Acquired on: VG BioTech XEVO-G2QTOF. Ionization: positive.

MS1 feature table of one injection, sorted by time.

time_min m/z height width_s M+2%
4.60 1230.032 8.8e2 1 -
4.60 1127.525 7.6e2 1 -
4.60 420.179 7.3e2 1 -
4.60 1199.571 1.0e3 1 -
4.60 1208.516 1.0e3 1 -
4.60 1228.012 8.8e2 1 -
4.60 810.335 7.6e2 1 -
4.60 624.222 9.8e2 2 -
4.61 1220.039 1.3e3 1 -
4.61 440.189 6.1e2 1 -
4.61 1127.542 7.3e2 2 -
4.61 609.231 6.7e2 2 -
4.61 1176.469 6.7e2 1 -
4.61 636.295 6.0e2 1 -
4.61 1212.560 1.6e3 1 -
4.61 594.283 1.3e3 1 -
4.61 1228.573 7.1e2 1 -
4.61 1128.550 1.6e3 2 -
4.61 612.301 1.3e3 0 -
4.61 1030.498 8.7e2 3 -
4.61 518.202 8.5e2 1 -
4.61 1218.548 8.2e2 1 -
4.61 1110.524 6.4e2 0 -
4.61 1249.558 9.1e2 1 -
4.61 265.157 6.9e2 2 -
4.61 1222.050 6.8e2 1 -
4.62 454.188 6.9e2 2 -
4.62 278.131 6.7e2 1 -
4.62 609.785 6.1e2 1 -
4.62 1221.030 1.0e3 1 -
4.62 287.135 8.9e2 1 -
4.62 1126.575 8.7e2 1 -
4.62 623.266 7.8e2 1 -
4.62 612.278 7.3e2 1 -
4.62 1111.533 6.7e2 1 -
4.62 753.325 1.7e3 3 -
4.62 1130.556 6.6e2 2 -
4.62 594.272 5.9e2 1 -
4.62 755.336 6.6e2 1 -
4.62 272.637 6.5e2 2 -
4.62 295.642 6.4e2 1 -
4.63 286.636 2.0e3 3 -
4.63 283.168 1.1e3 3 -
4.63 485.252 7.3e2 3 -
4.63 125.059 6.6e2 4 -
4.63 1197.547 6.5e2 2 -
4.63 1110.527 1.2e3 2 -
4.63 433.232 6.2e2 0 -
4.63 1199.573 5.8e2 2 -
4.63 1129.560 9.7e2 2 -
4.63 623.286 5.9e2 2 -
4.63 1126.539 8.3e2 1 -
4.63 454.182 7.8e2 1 -
4.63 339.108 6.9e2 1 -
4.64 277.631 1.4e3 4 -
4.64 125.095 6.2e2 4 -
4.64 1090.512 1.0e3 1 -
4.64 1219.562 6.8e2 1 -
4.64 265.159 6.6e2 1 -
4.64 754.323 6.2e2 2 -
4.64 574.262 1.2e3 1 -
4.64 287.139 9.1e2 2 -
4.64 1111.533 7.6e2 1 -
4.64 454.189 6.9e2 1 -
4.64 1054.554 5.8e2 1 -
4.64 1197.563 6.6e2 2 -
4.64 1248.545 6.4e2 1 -
4.64 217.121 5.9e2 3 -
4.64 1083.027 2.0e3 1 -
4.64 642.287 1.8e3 3 -
4.64 1090.023 1.4e3 1 -
4.64 467.238 7.5e2 1 -
4.64 1074.533 6.3e2 2 -
4.65 534.807 7.6e2 2 -
4.65 1089.523 1.4e3 2 -
4.65 1083.529 1.1e3 1 -
4.65 992.434 6.0e2 2 -
4.65 426.306 1.5e3 1 -
4.65 810.348 7.5e2 1 -
4.65 485.243 7.2e2 1 -
4.65 1110.547 7.1e2 1 -
4.65 643.276 6.3e2 2 -
4.65 593.281 2.1e3 1 -
4.65 389.289 6.8e2 1 -
4.65 535.308 6.1e2 2 -
4.65 574.282 1.6e3 2 -
4.65 642.280 1.4e3 1 -
4.65 444.320 1.2e3 3 -
4.66 311.237 1.6e3 4 -
4.66 587.358 1.1e3 4 -
4.66 1064.481 1.5e3 2 -
4.66 596.306 1.2e3 1 -
4.66 1339.184 5.9e2 4 -
4.67 636.302 9.5e2 2 -
4.67 330.253 7.0e2 1 -
4.67 1338.855 6.3e2 3 -
4.67 948.488 1.7e3 4 -
4.67 623.381 1.7e3 2 -
4.67 574.264 1.0e3 1 -
4.67 1408.727 7.7e2 1 -
4.67 554.261 6.7e2 3 -
4.67 1126.559 6.3e2 2 -
4.67 1338.532 7.2e2 3 -
4.67 769.324 2.0e3 4 -
4.67 1408.698 1.0e3 2 -
4.67 483.233 7.6e2 1 -
4.67 1126.539 7.1e2 1 -
4.67 624.383 6.2e2 2 -
4.68 325.112 1.3e3 3 -
4.68 305.247 9.8e2 3 -
4.68 323.256 6.5e2 3 -
4.68 1339.199 5.9e2 1 -
4.68 299.236 1.2e3 2 -
4.68 767.410 1.2e3 1 -
4.68 285.184 9.5e2 3 -
4.68 518.206 7.5e2 3 -
4.68 783.419 1.4e3 3 -
4.68 621.365 1.2e3 3 -
4.68 739.348 8.4e2 3 -
4.68 389.283 7.8e2 3 -
4.68 765.406 6.7e2 3 -
4.68 483.243 5.9e2 2 -
4.68 585.343 9.8e2 2 -
4.68 291.207 6.3e2 2 -
4.71 461.240 1.1e3 3 -
4.71 251.180 1.1e3 2 -
4.71 201.163 9.3e2 8 -
4.71 453.260 8.0e2 4 -
4.71 309.220 2.0e3 3 -
4.71 303.234 1.8e3 2 -
4.71 533.214 1.2e3 1 -
4.71 203.179 1.1e3 3 -
4.71 407.256 1.1e3 4 -
4.71 219.174 7.1e2 6 -
4.71 552.228 6.9e2 2 -
4.71 607.276 6.7e2 4 -
4.71 207.064 6.0e2 2 -
4.71 533.223 1.3e3 3 -
4.71 739.331 8.5e2 2 -
4.71 267.172 6.6e2 3 -
4.71 325.115 1.1e3 1 -
4.71 626.298 9.9e2 3 -
4.71 303.231 1.8e3 3 -
4.71 642.278 8.4e2 0 -
4.71 622.354 6.0e2 2 -
4.72 603.349 1.3e3 1 -
4.72 469.259 9.4e2 2 -
4.72 207.066 8.3e2 3 -
4.72 175.151 7.9e2 1 -
4.72 269.188 7.2e2 3 -
4.72 487.270 6.9e2 3 -
4.72 591.279 1.5e3 2 -
4.72 299.236 8.2e2 1 -
4.72 365.138 6.5e2 1 -
4.72 567.232 1.4e3 4 -
4.72 719.323 7.7e2 3 -
4.72 739.333 9.8e2 1 -
4.72 572.263 7.6e2 1 -
4.72 552.238 6.8e2 1 -
4.72 350.150 7.2e2 2 -
4.73 755.344 1.4e3 1 -
4.73 147.116 6.8e2 6 -
4.73 459.304 1.1e3 1 -
4.73 533.216 9.7e2 1 -
4.74 497.166 6.3e2 1 -
4.74 496.167 1.2e3 1 -
4.74 285.220 6.6e2 2 -
4.74 738.350 1.0e3 1 -
4.74 403.174 1.8e3 3 -
4.74 134.104 6.8e2 3 -
4.75 1096.476 2.1e3 2 -
4.75 1098.491 7.5e2 1 -
4.75 913.427 6.0e2 1 -
4.75 626.298 1.2e3 1 -
4.75 173.132 8.3e2 3 -
4.75 611.293 5.9e2 1 -
4.75 137.095 1.6e3 4 -
4.75 913.404 9.5e2 2 -
4.75 149.132 7.4e2 4 -
4.76 335.113 1.3e3 3 -
4.76 1080.479 6.4e2 2 -
4.76 404.180 6.3e2 3 -
4.76 783.379 6.1e2 1 -
4.76 194.117 5.9e2 3 -
4.76 642.293 1.4e3 1 -
4.76 337.165 7.0e2 1 -
4.76 501.238 7.0e2 1 -
4.76 241.204 6.1e2 1 -
4.77 335.109 1.1e3 1 -
4.77 989.491 2.0e3 1 -
4.77 754.342 1.4e3 1 -
4.77 1153.559 7.3e2 1 -
4.77 407.294 2.0e3 3 -
4.77 809.436 7.6e2 3 -
4.77 787.325 6.3e2 1 -
4.77 422.185 1.3e3 1 -
4.77 187.059 1.3e3 3 -
4.77 311.236 1.0e3 3 -
4.77 971.477 1.0e3 2 -
4.78 471.274 1.6e3 3 -
